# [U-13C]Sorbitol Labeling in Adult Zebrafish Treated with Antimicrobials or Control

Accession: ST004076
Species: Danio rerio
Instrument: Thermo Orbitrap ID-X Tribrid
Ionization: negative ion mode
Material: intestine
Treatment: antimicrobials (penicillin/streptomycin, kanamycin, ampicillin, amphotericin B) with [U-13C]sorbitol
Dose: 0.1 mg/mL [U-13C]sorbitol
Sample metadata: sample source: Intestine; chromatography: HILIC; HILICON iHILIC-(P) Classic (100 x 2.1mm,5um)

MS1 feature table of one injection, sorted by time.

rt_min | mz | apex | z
3.23 | 87.009 | 4.1e3 | -
3.24 | 142.051 | 6.3e4 | 1
3.24 | 143.991 | 4.8e3 | -
3.25 | 404.102 | 8.1e3 | -
3.26 | 98.061 | 1.7e4 | -
3.27 | 127.004 | 3.5e4 | -
3.27 | 312.095 | 5.2e3 | -
3.27 | 202.050 | 4.6e3 | -
3.28 | 350.165 | 3.7e4 | -
3.29 | 327.114 | 9.0e4 | 1
3.29 | 127.004 | 2.9e4 | 1
3.31 | 103.040 | 1.2e5 | -
3.33 | 266.090 | 1.3e5 | 1
3.33 | 329.086 | 1.3e5 | 1
3.33 | 302.066 | 4.2e4 | 1
3.33 | 351.168 | 4.6e3 | -
3.34 | 229.028 | 6.9e3 | -
3.35 | 231.135 | 1.4e4 | 1
3.36 | 265.119 | 5.8e3 | -
3.36 | 135.066 | 4.9e3 | -
3.36 | 113.000 | 4.8e3 | -
3.36 | 206.012 | 4.2e3 | -
3.37 | 99.009 | 2.3e4 | -
3.37 | 114.936 | 6.8e3 | -
3.38 | 195.087 | 8.0e3 | -
3.38 | 156.001 | 6.1e3 | -
3.39 | 151.061 | 4.1e4 | 1
3.39 | 230.065 | 6.4e3 | -
3.39 | 286.177 | 5.7e3 | -
3.39 | 197.043 | 4.2e3 | -
3.40 | 229.062 | 1.2e5 | 1
3.40 | 313.111 | 1.1e4 | -
3.40 | 161.045 | 7.4e3 | -
3.41 | 127.004 | 5.3e3 | -
3.42 | 315.120 | 1.1e4 | -
3.42 | 253.033 | 4.9e3 | -
3.43 | 99.009 | 2.6e4 | -
3.44 | 87.045 | 9.0e3 | -
3.44 | 221.030 | 6.5e3 | -
3.45 | 318.094 | 5.5e3 | 1
3.45 | 445.245 | 4.9e3 | -
3.46 | 112.052 | 8.0e4 | 1
3.46 | 323.090 | 5.0e3 | -
3.46 | 539.250 | 4.6e3 | 1
3.46 | 253.092 | 4.1e3 | -
3.47 | 116.043 | 6.1e3 | -
3.49 | 322.087 | 4.8e4 | -
3.49 | 101.025 | 4.2e3 | -
3.51 | 217.004 | 4.9e3 | -
3.51 | 228.995 | 4.8e3 | -
3.52 | 277.056 | 5.3e3 | -
3.53 | 138.056 | 1.1e4 | -
3.53 | 322.050 | 6.4e3 | -
3.53 | 243.011 | 4.2e3 | -
3.54 | 146.966 | 4.4e4 | -
3.54 | 99.009 | 3.2e4 | 1
3.55 | 73.030 | 6.3e4 | -
3.57 | 73.030 | 7.1e4 | -
3.58 | 147.030 | 6.5e3 | -
3.58 | 98.025 | 6.4e3 | -
3.58 | 143.035 | 4.7e3 | -
3.59 | 159.066 | 7.8e3 | -
3.59 | 337.035 | 6.1e3 | -
3.60 | 215.050 | 3.5e4 | -
3.61 | 311.071 | 2.1e4 | 1
3.61 | 246.080 | 6.5e3 | -
3.61 | 355.045 | 4.7e3 | -
3.62 | 103.042 | 1.4e4 | -
3.62 | 227.129 | 1.0e4 | 1
3.62 | 354.083 | 4.9e3 | -
3.63 | 103.042 | 8.8e3 | -
3.63 | 185.009 | 4.6e3 | -
3.64 | 134.895 | 1.9e4 | -
3.64 | 348.149 | 5.4e3 | 1
3.64 | 347.109 | 5.4e3 | -
3.65 | 360.149 | 3.6e4 | 1
3.65 | 172.098 | 9.8e3 | -
3.66 | 332.154 | 6.2e3 | 1
3.66 | 280.042 | 5.6e3 | -
3.66 | 210.044 | 5.4e3 | -
3.67 | 347.074 | 3.1e4 | 1
3.67 | 111.020 | 2.1e4 | -
3.67 | 304.087 | 1.6e4 | 1
3.67 | 120.038 | 1.5e4 | 1
3.67 | 509.239 | 8.4e3 | 1
3.67 | 243.055 | 4.7e3 | -
3.68 | 136.891 | 4.7e3 | -
3.69 | 75.009 | 3.4e4 | -
3.70 | 279.039 | 1.3e5 | 1
3.70 | 116.072 | 7.3e3 | -
3.70 | 193.050 | 5.0e3 | -
3.71 | 144.012 | 5.1e4 | -
3.71 | 267.044 | 1.0e4 | 1
3.71 | 270.044 | 8.3e3 | 1
3.71 | 325.065 | 5.2e3 | -
3.72 | 252.087 | 4.2e3 | -
3.73 | 100.023 | 4.0e4 | -
3.73 | 185.009 | 8.6e3 | -
3.74 | 131.071 | 1.5e4 | 1
3.75 | 251.078 | 1.7e4 | -
3.75 | 305.124 | 6.3e3 | -
3.76 | 99.009 | 2.6e4 | -
3.76 | 173.010 | 4.7e3 | -
3.76 | 122.025 | 4.2e3 | -
3.77 | 114.936 | 5.7e3 | -
3.77 | 215.051 | 4.5e3 | -
3.78 | 248.975 | 7.3e3 | -
3.79 | 537.234 | 1.0e4 | -
3.79 | 336.149 | 6.4e3 | 1
3.79 | 227.140 | 6.2e3 | -
3.79 | 162.023 | 5.8e3 | -
3.79 | 331.078 | 5.1e3 | -
3.80 | 182.989 | 1.2e5 | 1
3.80 | 122.025 | 7.3e3 | -
3.80 | 114.936 | 5.6e3 | -
3.82 | 261.025 | 4.0e3 | -
3.86 | 173.082 | 2.3e4 | -
3.86 | 92.025 | 6.7e3 | -
3.88 | 475.201 | 6.4e3 | -
3.90 | 358.133 | 1.7e4 | -
3.90 | 135.034 | 8.4e3 | -
3.90 | 141.019 | 7.2e3 | -
3.92 | 173.082 | 3.8e4 | 1
3.92 | 305.012 | 4.9e3 | -
3.92 | 118.993 | 4.3e3 | -
3.93 | 99.009 | 3.1e4 | -
3.93 | 327.072 | 2.0e4 | 1
3.93 | 135.066 | 6.2e3 | -
3.93 | 110.036 | 5.8e3 | -
3.93 | 330.138 | 4.9e3 | -
3.94 | 171.114 | 2.6e4 | -
3.94 | 205.098 | 1.3e4 | 1
3.94 | 348.102 | 7.3e3 | 2
3.96 | 120.038 | 2.1e4 | -
3.96 | 117.055 | 5.2e3 | -
3.97 | 87.045 | 5.8e3 | -
3.98 | 99.009 | 3.0e4 | -
3.98 | 229.048 | 6.5e3 | -
3.99 | 195.033 | 9.1e3 | -
4.01 | 226.997 | 1.7e5 | 1
4.01 | 261.088 | 1.1e4 | -
4.01 | 208.985 | 9.0e3 | -
4.01 | 253.085 | 5.0e3 | -
4.02 | 135.031 | 1.5e5 | -
4.02 | 147.030 | 5.0e3 | -
4.02 | 226.012 | 4.1e3 | -
4.03 | 131.035 | 1.2e4 | -
4.03 | 151.043 | 4.6e3 | -
4.04 | 263.023 | 2.4e4 | -
4.04 | 193.072 | 2.2e4 | 1
4.04 | 119.037 | 1.0e4 | -
4.05 | 99.009 | 4.1e4 | -
4.06 | 71.014 | 1.4e5 | -
4.08 | 235.118 | 5.4e3 | -
4.08 | 227.999 | 4.3e3 | -
4.09 | 220.064 | 1.1e4 | -
4.09 | 163.061 | 4.1e3 | -
4.10 | 99.009 | 5.1e4 | -
4.10 | 225.113 | 4.1e3 | -
4.11 | 139.037 | 7.9e3 | -
4.12 | 94.981 | 8.7e4 | -
4.12 | 215.129 | 4.7e4 | -
4.12 | 68.996 | 2.1e4 | -
4.12 | 76.970 | 5.2e3 | -
4.12 | 114.937 | 4.3e3 | -
4.13 | 135.031 | 7.1e3 | -
4.13 | 201.088 | 4.5e3 | -
4.14 | 114.936 | 6.2e3 | -
4.14 | 115.040 | 4.3e3 | -
4.16 | 141.020 | 8.8e3 | -
4.16 | 101.027 | 4.4e3 | -
4.18 | 118.993 | 6.5e3 | -
4.19 | 125.900 | 8.8e3 | -
4.20 | 132.868 | 5.3e3 | -
4.20 | 147.030 | 4.9e3 | -
4.20 | 346.133 | 4.9e3 | -
4.21 | 99.009 | 5.9e4 | 1
4.22 | 299.096 | 1.5e4 | -
4.22 | 142.998 | 5.8e3 | -
4.23 | 71.014 | 1.1e5 | -
4.25 | 119.037 | 1.4e4 | -
4.25 | 156.998 | 4.8e3 | -
4.26 | 201.124 | 2.2e4 | -
4.27 | 343.086 | 7.9e4 | 1
4.27 | 251.103 | 7.6e3 | 1
4.27 | 318.932 | 5.5e3 | -
4.27 | 259.047 | 4.3e3 | -
4.28 | 126.905 | 4.4e4 | -
4.28 | 128.035 | 3.6e4 | -
4.28 | 130.087 | 1.8e4 | -
4.28 | 169.098 | 9.7e3 | -
4.28 | 288.156 | 5.7e3 | -
4.28 | 254.008 | 4.1e3 | -
4.29 | 259.129 | 4.6e3 | -
4.30 | 258.044 | 5.6e4 | 1
4.32 | 187.025 | 1.6e4 | 1
4.35 | 157.123 | 3.2e4 | -
4.35 | 209.949 | 8.2e3 | -
4.35 | 254.021 | 8.0e3 | -
4.35 | 162.940 | 6.6e3 | -
